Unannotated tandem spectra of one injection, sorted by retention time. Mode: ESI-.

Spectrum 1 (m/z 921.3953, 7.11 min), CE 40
889.408 | 100;
561.163 | 22;
254.848 | 12;
239.861 | 56;
238.861 | 15;
174.880 | 10;
168.893 | 8;
159.893 | 39;
143.898 | 7;
78.958 | 78

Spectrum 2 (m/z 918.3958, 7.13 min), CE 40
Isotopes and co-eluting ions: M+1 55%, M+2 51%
886.406 | 100;
558.164 | 20;
261.894 | 10;
251.849 | 7;
236.862 | 50;
219.858 | 9;
171.881 | 8;
156.894 | 29;
140.899 | 8;
78.957 | 52

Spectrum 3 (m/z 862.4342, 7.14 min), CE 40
802.580 | 40;
502.204 | 83;
492.347 | 12;
327.233 | 50;
196.894 | 44;
180.899 | 15;
179.891 | 35;
116.927 | 28;
115.919 | 19;
78.958 | 100

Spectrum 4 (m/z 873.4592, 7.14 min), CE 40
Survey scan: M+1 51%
873.462 | 100;
855.460 | 11;
196.895 | 30;
180.899 | 17;
179.892 | 20;
152.995 | 14;
116.927 | 18;
115.919 | 47;
99.925 | 14;
78.957 | 88

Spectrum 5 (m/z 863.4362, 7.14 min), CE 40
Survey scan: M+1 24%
803.576 | 32;
503.206 | 45;
502.203 | 29;
328.238 | 17;
327.235 | 20;
196.894 | 37;
179.891 | 29;
116.927 | 17;
115.920 | 15;
78.958 | 100

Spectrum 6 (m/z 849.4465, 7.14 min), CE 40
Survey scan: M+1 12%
849.434 | 18;
789.398 | 10;
762.517 | 19;
433.270 | 11;
298.284 | 15;
297.279 | 33;
196.894 | 14;
152.995 | 34;
99.924 | 11;
78.958 | 100

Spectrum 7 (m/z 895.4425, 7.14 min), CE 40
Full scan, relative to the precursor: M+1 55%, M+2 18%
803.429 | 20;
539.207 | 39;
511.210 | 20;
495.216 | 15;
493.201 | 14;
437.290 | 7;
436.284 | 9;
155.902 | 6;
139.907 | 14;
78.958 | 100

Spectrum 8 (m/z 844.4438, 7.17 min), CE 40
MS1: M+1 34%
844.447 | 36;
784.398 | 25;
500.210 | 43;
239.239 | 22;
194.900 | 48;
177.897 | 34;
115.920 | 56;
113.925 | 17;
97.930 | 29;
78.957 | 100

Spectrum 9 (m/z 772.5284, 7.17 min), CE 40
772.524 | 25;
479.083 | 13;
354.804 | 11;
329.251 | 16;
327.233 | 100;
283.244 | 45;
196.037 | 11;
160.171 | 10;
141.982 | 10;
78.957 | 53

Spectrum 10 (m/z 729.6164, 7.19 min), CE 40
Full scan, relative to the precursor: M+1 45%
552.833 | 92;
521.118 | 91;
459.700 | 84;
426.052 | 75;
422.226 | 78;
385.869 | 100;
326.102 | 79;
222.211 | 86;
115.953 | 77;
98.984 | 80

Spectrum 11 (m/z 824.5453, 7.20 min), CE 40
824.549 | 33;
303.232 | 100;
283.265 | 48;
78.958 | 17;
67.002 | 6;
65.077 | 7;
62.981 | 7

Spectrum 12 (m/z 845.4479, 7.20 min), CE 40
845.447 | 37;
780.977 | 15;
500.212 | 16;
194.900 | 41;
177.897 | 26;
174.798 | 15;
115.919 | 39;
97.930 | 16;
78.958 | 100;
61.987 | 21

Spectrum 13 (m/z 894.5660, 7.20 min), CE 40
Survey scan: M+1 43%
894.573 | 37;
436.285 | 64;
333.109 | 6;
327.232 | 30;
283.266 | 32;
239.240 | 6;
196.037 | 13;
152.995 | 10;
140.011 | 14;
78.957 | 100

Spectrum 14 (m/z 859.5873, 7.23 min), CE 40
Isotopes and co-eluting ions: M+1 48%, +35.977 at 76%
158.974 | 19;
115.919 | 100;
99.924 | 3

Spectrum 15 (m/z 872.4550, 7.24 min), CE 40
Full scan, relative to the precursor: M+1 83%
872.459 | 32;
862.792 | 9;
854.449 | 12;
528.220 | 22;
196.894 | 48;
180.899 | 10;
179.892 | 31;
115.919 | 20;
99.924 | 29;
78.957 | 100

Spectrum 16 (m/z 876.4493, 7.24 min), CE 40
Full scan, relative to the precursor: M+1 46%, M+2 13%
876.443 | 26;
816.406 | 21;
532.210 | 14;
269.249 | 27;
196.895 | 41;
180.899 | 12;
179.891 | 25;
115.919 | 28;
99.924 | 23;
78.958 | 100

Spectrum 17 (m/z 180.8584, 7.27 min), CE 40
180.858 | 100;
164.895 | 3;
163.887 | 5;
161.002 | 1;
160.985 | 1;
140.995 | 2;
136.982 | 1;
132.990 | 1;
79.956 | 1;
68.994 | 1

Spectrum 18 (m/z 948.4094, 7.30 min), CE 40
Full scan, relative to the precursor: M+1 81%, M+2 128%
916.421 | 100;
797.041 | 9;
640.556 | 9;
588.176 | 14;
255.847 | 9;
240.860 | 34;
239.860 | 21;
236.862 | 15;
160.891 | 21;
78.958 | 60

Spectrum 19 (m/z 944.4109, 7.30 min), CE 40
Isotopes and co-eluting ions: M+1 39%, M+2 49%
912.423 | 100;
888.017 | 11;
699.583 | 10;
584.183 | 20;
582.043 | 11;
236.862 | 40;
156.893 | 25;
147.168 | 11;
140.898 | 12;
78.957 | 43

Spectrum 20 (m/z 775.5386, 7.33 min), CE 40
775.540 | 79;
464.305 | 22;
463.303 | 20;
330.242 | 22;
329.240 | 79;
328.237 | 100;
327.234 | 42;
285.250 | 20;
284.247 | 42;
78.958 | 78

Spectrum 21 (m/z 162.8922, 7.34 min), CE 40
162.893 | 100;
145.890 | 6;
142.992 | 4;
119.049 | 1;
118.991 | 1;
118.923 | 2;
116.920 | 4;
95.955 | 1;
92.994 | 6;
91.018 | 1

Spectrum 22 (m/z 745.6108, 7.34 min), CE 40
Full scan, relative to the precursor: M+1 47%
699.606 | 100;
689.170 | 53;
637.744 | 46;
602.295 | 48;
327.234 | 71;
203.158 | 41

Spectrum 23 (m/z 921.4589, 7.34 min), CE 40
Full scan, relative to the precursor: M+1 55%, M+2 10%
889.399 | 15;
829.450 | 17;
565.223 | 35;
537.226 | 16;
521.230 | 19;
519.217 | 9;
462.298 | 13;
187.893 | 12;
139.906 | 11;
78.957 | 100

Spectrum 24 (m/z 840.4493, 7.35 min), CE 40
840.452 | 10;
780.557 | 53;
772.531 | 4;
494.326 | 7;
327.234 | 7;
303.233 | 100;
269.249 | 59;
259.243 | 4;
115.920 | 9;
78.958 | 27

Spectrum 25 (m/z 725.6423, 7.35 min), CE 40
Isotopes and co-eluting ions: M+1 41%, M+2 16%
514.773 | 100;
291.313 | 85;
143.977 | 78;
136.991 | 86

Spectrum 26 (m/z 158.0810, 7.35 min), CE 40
158.081 | 9;
140.071 | 7;
116.927 | 4;
116.070 | 24;
115.919 | 100;
114.091 | 7;
100.932 | 3;
99.924 | 4;
98.060 | 4;
58.028 | 20

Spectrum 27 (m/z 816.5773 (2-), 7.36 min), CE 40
1554.665 | 4;
756.557 | 100;
329.247 | 9;
307.264 | 6;
289.359 | 5;
281.249 | 45;
279.233 | 34;
269.249 | 16;
267.232 | 18;
115.919 | 7

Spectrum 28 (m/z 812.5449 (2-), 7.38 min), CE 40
812.551 | 25;
799.289 | 4;
752.560 | 29;
725.515 | 69;
437.269 | 7;
419.258 | 23;
305.249 | 24;
303.233 | 12;
283.264 | 100;
152.995 | 45

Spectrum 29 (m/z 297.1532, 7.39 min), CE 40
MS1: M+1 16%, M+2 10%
297.153 | 100;
256.984 | 2;
228.989 | 2;
216.009 | 2;
197.027 | 5;
184.019 | 3;
183.011 | 51;
170.003 | 2;
62.963 | 4

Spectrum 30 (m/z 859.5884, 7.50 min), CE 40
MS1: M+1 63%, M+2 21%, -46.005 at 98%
158.975 | 21;
116.927 | 3;
115.919 | 100

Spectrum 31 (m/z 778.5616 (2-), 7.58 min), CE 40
1169.795 | 3;
778.567 | 14;
718.541 | 61;
329.249 | 14;
303.234 | 3;
279.233 | 3;
255.260 | 5;
255.233 | 100

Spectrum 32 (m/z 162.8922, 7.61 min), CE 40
162.893 | 100;
145.890 | 7;
142.992 | 4;
119.049 | 1;
118.991 | 1;
118.923 | 1;
116.920 | 1;
94.992 | 1;
92.994 | 9;
68.994 | 1

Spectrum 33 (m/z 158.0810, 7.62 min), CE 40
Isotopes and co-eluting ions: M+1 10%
158.081 | 14;
142.890 | 3;
141.889 | 5;
140.071 | 8;
116.927 | 5;
116.070 | 34;
115.919 | 100;
114.091 | 8;
98.060 | 5;
58.028 | 26

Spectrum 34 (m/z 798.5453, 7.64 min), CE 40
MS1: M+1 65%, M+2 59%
798.543 | 22;
782.257 | 12;
515.591 | 13;
494.958 | 14;
327.234 | 100;
283.243 | 36;
278.069 | 12;
78.958 | 47;
69.987 | 12;
63.919 | 11

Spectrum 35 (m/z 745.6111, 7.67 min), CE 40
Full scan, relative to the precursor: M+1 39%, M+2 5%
699.604 | 94;
517.619 | 100;
438.992 | 73;
204.919 | 82;
132.165 | 67

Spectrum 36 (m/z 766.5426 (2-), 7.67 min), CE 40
766.536 | 99;
331.256 | 11;
330.252 | 26;
329.250 | 17;
307.264 | 100;
279.233 | 62;
257.239 | 5;
256.237 | 16;
255.232 | 22;
140.011 | 12

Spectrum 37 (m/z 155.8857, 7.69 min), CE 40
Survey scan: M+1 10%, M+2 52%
155.886 | 100;
154.170 | 1;
150.995 | 1;
139.891 | 11;
84.044 | 2;
58.028 | 2

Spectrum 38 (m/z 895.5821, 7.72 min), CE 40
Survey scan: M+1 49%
460.779 | 62;
257.425 | 59;
225.519 | 60;
138.508 | 56;
105.317 | 59;
96.503 | 100;
78.957 | 90;
73.770 | 53

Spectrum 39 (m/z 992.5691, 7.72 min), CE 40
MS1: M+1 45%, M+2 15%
158.974 | 24;
116.927 | 3;
115.919 | 100;
99.924 | 4

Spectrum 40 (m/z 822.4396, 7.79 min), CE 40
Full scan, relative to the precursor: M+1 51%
822.438 | 45;
804.423 | 30;
762.395 | 36;
502.205 | 20;
375.232 | 19;
239.239 | 22;
196.894 | 47;
179.892 | 25;
99.924 | 43;
78.957 | 100

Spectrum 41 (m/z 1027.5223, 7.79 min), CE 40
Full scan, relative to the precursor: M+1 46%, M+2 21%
606.516 | 16;
193.926 | 44;
149.936 | 89;
147.920 | 24;
109.941 | 13;
107.924 | 19;
93.946 | 24;
91.930 | 91;
90.932 | 100;
90.922 | 28

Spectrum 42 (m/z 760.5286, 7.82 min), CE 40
760.537 | 22;
450.302 | 17;
327.234 | 100;
283.244 | 45;
240.271 | 11;
187.014 | 11;
140.011 | 15;
103.017 | 12;
92.979 | 11;
78.958 | 48

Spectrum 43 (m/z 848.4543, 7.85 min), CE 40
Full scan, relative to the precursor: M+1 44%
848.451 | 33;
830.431 | 23;
788.411 | 27;
333.773 | 14;
258.913 | 17;
196.895 | 33;
179.892 | 34;
115.920 | 14;
78.958 | 100;
78.954 | 14

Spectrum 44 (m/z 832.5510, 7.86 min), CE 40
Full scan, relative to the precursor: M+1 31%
832.558 | 75;
479.124 | 13;
327.234 | 100;
283.242 | 26;
239.297 | 12;
78.957 | 39

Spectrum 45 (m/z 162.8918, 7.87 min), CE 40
162.893 | 100;
145.890 | 7;
142.992 | 3;
119.049 | 1;
118.991 | 1;
92.994 | 7;
91.018 | 1;
69.941 | 1

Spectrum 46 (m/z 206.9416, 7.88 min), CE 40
206.942 | 13;
186.999 | 7;
174.860 | 17;
166.992 | 11;
164.895 | 100;
162.982 | 6;
143.049 | 4;
118.992 | 6;
116.994 | 6;
92.994 | 6

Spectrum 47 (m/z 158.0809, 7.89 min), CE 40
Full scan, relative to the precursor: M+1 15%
158.081 | 9;
141.889 | 3;
140.071 | 5;
116.927 | 4;
116.070 | 18;
115.919 | 100;
114.091 | 6;
58.028 | 18

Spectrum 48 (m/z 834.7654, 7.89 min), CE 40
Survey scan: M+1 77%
774.748 | 46;
751.372 | 7;
410.029 | 7;
282.252 | 8;
281.249 | 100;
246.046 | 6;
78.957 | 15;
69.102 | 6

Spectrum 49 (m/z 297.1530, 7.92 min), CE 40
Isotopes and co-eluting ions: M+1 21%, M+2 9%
297.153 | 100;
276.990 | 4;
256.984 | 4;
228.989 | 3;
197.026 | 7;
188.996 | 3;
184.019 | 3;
183.011 | 58;
140.995 | 3;
62.962 | 5

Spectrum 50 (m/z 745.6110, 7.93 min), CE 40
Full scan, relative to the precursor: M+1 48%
471.703 | 95;
470.092 | 76;
453.554 | 81;
317.937 | 100;
117.079 | 83

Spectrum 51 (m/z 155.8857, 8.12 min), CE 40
155.886 | 100;
139.891 | 10;
123.031 | 1;
113.924 | 1;
112.039 | 1;
84.049 | 1;
84.044 | 4;
58.028 | 4

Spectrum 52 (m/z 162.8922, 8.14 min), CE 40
162.893 | 100;
145.890 | 6;
142.991 | 4;
118.992 | 1;
114.999 | 1;
94.992 | 1;
92.994 | 8;
69.938 | 1

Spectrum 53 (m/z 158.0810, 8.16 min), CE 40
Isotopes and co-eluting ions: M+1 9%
158.081 | 12;
141.889 | 5;
140.071 | 6;
116.927 | 4;
116.070 | 26;
115.919 | 100;
114.091 | 7;
100.932 | 3;
98.060 | 4;
58.028 | 20

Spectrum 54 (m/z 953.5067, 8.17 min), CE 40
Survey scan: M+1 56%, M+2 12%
193.925 | 45;
192.928 | 13;
149.936 | 100;
147.920 | 11;
146.922 | 20;
109.940 | 13;
93.946 | 21;
91.930 | 69;
90.932 | 73;
90.922 | 33

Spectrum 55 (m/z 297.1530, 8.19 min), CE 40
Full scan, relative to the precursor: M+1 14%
297.153 | 100;
256.984 | 3;
228.989 | 4;
216.010 | 4;
209.002 | 3;
197.027 | 5;
184.019 | 3;
183.011 | 53;
69.983 | 3;
62.962 | 4

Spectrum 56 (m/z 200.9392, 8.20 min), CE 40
200.939 | 11;
181.008 | 4;
180.991 | 7;
159.893 | 4;
158.892 | 100;
142.897 | 4;
99.925 | 7

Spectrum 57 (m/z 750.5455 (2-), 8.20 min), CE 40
750.545 | 100;
690.547 | 11;
438.300 | 16;
420.291 | 9;
329.249 | 85;
285.257 | 5;
255.235 | 10;
241.218 | 5;
227.043 | 5;
140.011 | 7

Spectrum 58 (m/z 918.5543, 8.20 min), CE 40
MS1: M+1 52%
158.975 | 26;
116.927 | 3;
115.919 | 100

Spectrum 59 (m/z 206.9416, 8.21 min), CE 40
206.942 | 12;
186.999 | 10;
174.860 | 12;
166.992 | 8;
164.895 | 100;
162.982 | 8;
118.992 | 7;
116.994 | 7;
92.994 | 7;
68.994 | 3

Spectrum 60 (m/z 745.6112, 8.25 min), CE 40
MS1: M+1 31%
699.603 | 5;
481.313 | 4;
282.252 | 70;
281.248 | 100;
256.237 | 29;
255.233 | 49;
168.042 | 7;
78.957 | 18

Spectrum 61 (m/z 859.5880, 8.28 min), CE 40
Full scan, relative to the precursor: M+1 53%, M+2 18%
816.570 | 4;
589.458 | 4;
427.783 | 3;
411.869 | 4;
223.938 | 3;
158.974 | 25;
116.928 | 3;
115.919 | 100

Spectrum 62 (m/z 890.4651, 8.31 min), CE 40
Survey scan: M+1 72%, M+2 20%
890.465 | 33;
872.448 | 12;
830.416 | 13;
546.229 | 20;
283.265 | 34;
196.894 | 42;
179.891 | 26;
115.920 | 12;
99.924 | 32;
78.958 | 100

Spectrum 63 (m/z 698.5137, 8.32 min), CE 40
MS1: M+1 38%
698.513 | 12;
678.233 | 4;
436.285 | 6;
427.988 | 4;
279.233 | 100;
278.269 | 3;
255.234 | 9;
78.957 | 14

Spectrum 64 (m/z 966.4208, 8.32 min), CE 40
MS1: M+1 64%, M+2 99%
934.430 | 100;
758.729 | 8;
721.987 | 7;
606.193 | 18;
283.264 | 8;
240.860 | 35;
239.861 | 12;
160.892 | 26;
113.925 | 7;
78.957 | 34

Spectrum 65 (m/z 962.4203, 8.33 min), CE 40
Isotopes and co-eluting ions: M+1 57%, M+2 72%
930.436 | 100;
602.191 | 22;
423.156 | 10;
395.304 | 9;
283.261 | 11;
261.891 | 10;
236.861 | 74;
156.894 | 60;
107.850 | 10;
78.958 | 57

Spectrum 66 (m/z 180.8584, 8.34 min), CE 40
180.858 | 100;
164.895 | 5;
163.887 | 8;
160.985 | 2;
140.995 | 3;
136.983 | 4;
132.989 | 3;
92.992 | 3;
79.956 | 3;
68.994 | 3

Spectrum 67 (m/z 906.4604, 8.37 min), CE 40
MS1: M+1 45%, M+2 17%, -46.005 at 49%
590.194 | 11;
546.232 | 61;
196.895 | 40;
180.899 | 14;
179.892 | 40;
152.995 | 10;
116.927 | 27;
115.919 | 12;
99.924 | 12;
78.957 | 100

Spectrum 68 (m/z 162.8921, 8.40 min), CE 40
162.893 | 100;
145.889 | 6;
142.992 | 5;
135.045 | 1;
119.049 | 2;
118.992 | 2;
116.920 | 2;
94.992 | 2;
92.994 | 9;
91.018 | 2

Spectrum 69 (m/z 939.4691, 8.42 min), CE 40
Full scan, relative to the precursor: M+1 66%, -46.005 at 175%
870.814 | 11;
792.170 | 12;
729.167 | 12;
645.610 | 13;
583.230 | 19;
467.399 | 14;
283.264 | 27;
270.966 | 15;
196.038 | 19;
78.957 | 100

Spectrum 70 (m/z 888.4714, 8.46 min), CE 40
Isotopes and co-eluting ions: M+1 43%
888.465 | 62;
870.471 | 23;
544.233 | 30;
283.265 | 46;
196.072 | 15;
194.900 | 56;
178.905 | 15;
177.897 | 46;
97.930 | 24;
78.957 | 100

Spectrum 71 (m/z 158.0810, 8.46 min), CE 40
158.082 | 6;
140.071 | 4;
116.927 | 4;
116.070 | 15;
115.919 | 100;
114.091 | 4;
99.924 | 4;
58.028 | 14

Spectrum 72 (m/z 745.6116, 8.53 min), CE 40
699.602 | 100;
665.270 | 86;
640.959 | 77;
592.247 | 82;
579.047 | 80;
372.194 | 80;
340.096 | 77;
281.246 | 90;
97.890 | 76;
92.023 | 67

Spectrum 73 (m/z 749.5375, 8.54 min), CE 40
749.536 | 55;
696.328 | 5;
302.222 | 6;
301.216 | 6;
283.264 | 100;
255.233 | 51;
202.092 | 5;
152.995 | 19;
102.000 | 5;
78.957 | 35

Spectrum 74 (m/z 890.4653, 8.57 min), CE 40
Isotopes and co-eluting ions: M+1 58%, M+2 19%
890.467 | 38;
872.455 | 16;
830.422 | 19;
546.229 | 26;
283.264 | 34;
196.894 | 46;
179.891 | 28;
115.919 | 16;
99.924 | 33;
78.957 | 100

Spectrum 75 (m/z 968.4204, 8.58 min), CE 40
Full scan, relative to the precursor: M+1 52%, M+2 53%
936.432 | 100;
608.186 | 15;
283.265 | 11;
267.895 | 7;
242.860 | 45;
241.862 | 9;
162.892 | 32;
161.894 | 7;
115.919 | 18;
78.958 | 45

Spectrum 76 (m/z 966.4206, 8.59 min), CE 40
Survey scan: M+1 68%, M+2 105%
934.432 | 100;
606.188 | 12;
283.265 | 9;
265.892 | 6;
240.859 | 38;
239.861 | 14;
160.892 | 26;
159.893 | 13;
152.994 | 5;
78.958 | 48

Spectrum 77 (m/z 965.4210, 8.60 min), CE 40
938.398 | 7;
933.430 | 100;
605.189 | 16;
426.155 | 7;
283.263 | 10;
239.860 | 53;
238.860 | 14;
159.893 | 33;
143.898 | 7;
78.957 | 64

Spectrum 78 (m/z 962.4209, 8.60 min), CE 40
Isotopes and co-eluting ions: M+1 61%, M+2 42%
930.431 | 100;
602.190 | 20;
283.264 | 12;
236.862 | 66;
212.921 | 14;
204.828 | 12;
156.894 | 63;
121.999 | 12;
98.011 | 11;
78.958 | 63

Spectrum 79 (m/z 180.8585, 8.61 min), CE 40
180.858 | 100;
164.895 | 3;
163.887 | 6;
161.001 | 2;
160.985 | 2;
140.995 | 3;
136.982 | 3;
132.990 | 2;
92.992 | 2;
79.956 | 2

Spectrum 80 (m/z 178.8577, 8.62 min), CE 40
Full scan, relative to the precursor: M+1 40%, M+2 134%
178.858 | 100;
162.893 | 12;
161.885 | 24;
159.006 | 3;
134.987 | 3;
130.992 | 2;
129.015 | 2;
121.028 | 3;
92.994 | 8;
90.997 | 3

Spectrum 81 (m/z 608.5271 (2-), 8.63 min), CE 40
832.288 | 22;
643.521 | 20;
562.521 | 100;
514.722 | 20;
322.632 | 18;
308.294 | 28;
307.307 | 16;
160.185 | 22;
100.764 | 17;
98.714 | 20

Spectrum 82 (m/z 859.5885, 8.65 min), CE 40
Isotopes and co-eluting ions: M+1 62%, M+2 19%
158.974 | 24;
115.919 | 100;
99.924 | 3

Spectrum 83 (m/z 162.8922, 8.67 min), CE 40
162.893 | 100;
145.889 | 6;
142.992 | 3;
119.049 | 1;
118.991 | 2;
116.920 | 1;
94.992 | 1;
92.994 | 9;
69.061 | 2;
68.994 | 1

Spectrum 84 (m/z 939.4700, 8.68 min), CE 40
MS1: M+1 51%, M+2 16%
847.455 | 14;
748.215 | 10;
583.233 | 39;
539.244 | 20;
283.266 | 22;
270.966 | 13;
196.038 | 27;
140.011 | 11;
78.958 | 100;
69.960 | 17

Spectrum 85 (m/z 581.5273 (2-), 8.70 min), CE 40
788.955 | 100;
714.407 | 94;
650.441 | 89;
597.743 | 90;
594.699 | 84;
578.847 | 81;
535.519 | 94;
530.002 | 87;
495.273 | 76;
137.331 | 79

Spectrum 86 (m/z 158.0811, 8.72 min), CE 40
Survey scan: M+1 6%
158.081 | 12;
141.889 | 4;
140.071 | 7;
116.927 | 4;
116.070 | 31;
115.919 | 100;
114.091 | 7;
98.060 | 5;
58.028 | 24

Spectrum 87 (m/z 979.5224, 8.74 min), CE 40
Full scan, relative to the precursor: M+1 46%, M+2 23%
193.926 | 35;
192.928 | 15;
149.936 | 100;
147.920 | 14;
146.922 | 20;
107.925 | 14;
93.946 | 26;
91.930 | 78;
90.932 | 87;
90.922 | 34

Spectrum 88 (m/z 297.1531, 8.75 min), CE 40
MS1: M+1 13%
297.153 | 100;
276.989 | 3;
256.985 | 5;
228.989 | 3;
216.009 | 3;
197.027 | 6;
184.019 | 3;
183.011 | 58;
140.994 | 3;
62.962 | 3

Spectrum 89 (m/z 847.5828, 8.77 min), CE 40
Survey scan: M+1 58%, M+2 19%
610.810 | 3;
61.987 | 100

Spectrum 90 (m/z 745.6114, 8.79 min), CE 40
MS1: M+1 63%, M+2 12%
736.443 | 100;
502.907 | 96;
269.004 | 99;
87.933 | 90;
58.019 | 78

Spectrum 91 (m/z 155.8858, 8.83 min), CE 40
155.886 | 100;
139.891 | 11;
85.028 | 1;
84.044 | 3;
58.028 | 4;
55.980 | 1

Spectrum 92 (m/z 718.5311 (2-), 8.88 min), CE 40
1070.133 | 7;
894.184 | 7;
718.532 | 100;
283.255 | 48;
282.252 | 91;
281.248 | 73;
257.239 | 16;
256.236 | 38;
255.234 | 48;
140.011 | 8

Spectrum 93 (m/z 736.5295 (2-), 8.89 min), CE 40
1321.105 | 5;
1317.865 | 5;
1175.649 | 5;
1119.194 | 5;
736.532 | 64;
450.300 | 18;
303.232 | 100;
196.037 | 5;
140.011 | 8;
106.454 | 4

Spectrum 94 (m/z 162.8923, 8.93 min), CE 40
162.893 | 100;
145.890 | 6;
142.992 | 5;
119.048 | 1;
118.991 | 2;
116.920 | 1;
94.993 | 1;
92.994 | 9;
91.018 | 1;
68.994 | 1

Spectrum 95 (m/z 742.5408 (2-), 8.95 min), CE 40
1280.401 | 3;
742.542 | 35;
281.249 | 100;
279.233 | 9;
140.011 | 4

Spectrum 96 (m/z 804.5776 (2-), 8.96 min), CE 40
744.557 | 100;
327.233 | 16;
297.281 | 3;
283.267 | 15;
281.249 | 96;
255.233 | 45

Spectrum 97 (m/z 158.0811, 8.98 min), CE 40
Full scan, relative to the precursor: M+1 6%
158.082 | 12;
141.889 | 4;
140.071 | 7;
116.927 | 4;
116.070 | 31;
115.919 | 100;
114.091 | 8;
100.932 | 4;
98.060 | 5;
58.028 | 25

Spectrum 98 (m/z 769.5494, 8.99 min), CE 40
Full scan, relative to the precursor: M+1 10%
769.556 | 23;
306.243 | 18;
305.240 | 73;
304.236 | 100;
303.233 | 37;
285.271 | 32;
284.268 | 47;
283.265 | 35;
196.800 | 11;
78.957 | 35

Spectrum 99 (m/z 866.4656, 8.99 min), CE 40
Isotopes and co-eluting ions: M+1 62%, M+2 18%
866.468 | 67;
848.443 | 18;
806.417 | 26;
283.263 | 53;
196.895 | 44;
179.891 | 39;
152.995 | 18;
115.919 | 22;
99.924 | 39;
78.957 | 100

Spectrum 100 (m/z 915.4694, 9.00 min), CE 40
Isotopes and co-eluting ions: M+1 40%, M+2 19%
823.456 | 15;
603.204 | 9;
583.234 | 35;
555.239 | 15;
539.243 | 14;
283.264 | 16;
270.966 | 10;
196.038 | 14;
140.011 | 10;
78.957 | 100

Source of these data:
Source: Mus musculus
Acquired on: Thermo Q Exactive Plus Orbitrap
Time: 8 weeks post-surgery
Treatment: transverse aortic constriction
Material: heart
Method: negative ion mode, reversed phase C18
Genotype: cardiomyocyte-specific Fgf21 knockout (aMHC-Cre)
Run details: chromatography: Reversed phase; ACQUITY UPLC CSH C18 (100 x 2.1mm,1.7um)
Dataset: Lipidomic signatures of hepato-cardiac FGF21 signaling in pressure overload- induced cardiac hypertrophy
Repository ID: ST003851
